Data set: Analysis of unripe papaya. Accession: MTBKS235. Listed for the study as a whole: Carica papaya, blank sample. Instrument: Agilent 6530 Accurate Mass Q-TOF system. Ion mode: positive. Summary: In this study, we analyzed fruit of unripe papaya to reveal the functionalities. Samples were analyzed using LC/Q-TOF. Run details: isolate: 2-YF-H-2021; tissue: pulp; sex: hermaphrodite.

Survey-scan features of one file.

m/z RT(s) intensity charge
278.216 1888 1.4e3 -
317.206 1889 2.8e3 -
297.236 1889 1.4e3 -
460.323 1889 3.5e3 -
59.056 1889 1.4e3 -
385.375 1889 1.4e3 -
427.384 1889 1.5e3 1
399.249 1890 2.5e3 -
360.370 1890 1.8e3 -
328.355 1891 1.6e3 -
453.324 1891 1.4e3 -
270.168 1892 1.4e3 -
374.358 1892 2.5e3 1
391.281 1892 1.7e3 -
278.263 1893 1.3e3 -
261.242 1893 2.0e3 -
427.314 1894 1.4e3 -
402.387 1895 1.7e3 -
524.367 1895 1.4e3 -
261.239 1896 2.6e3 1
572.437 1896 1.3e3 -
314.339 1898 1.3e3 -
298.267 1899 2.7e3 1
480.332 1899 1.5e3 -
453.322 1899 1.5e3 -
130.049 1899 1.3e3 -
228.194 1899 2.3e3 -
369.382 1899 2.5e3 -
149.023 1899 1.6e3 -
277.210 1900 2.2e3 -
298.270 1900 2.1e3 -
279.157 1900 1.6e3 -
270.168 1900 1.3e3 -
237.112 1903 1.4e3 -
369.384 1904 2.0e3 -
294.177 1904 1.3e3 -
344.276 1905 1.9e3 -
297.239 1905 1.5e3 -
313.235 1905 1.8e3 -
261.238 1906 1.9e3 -
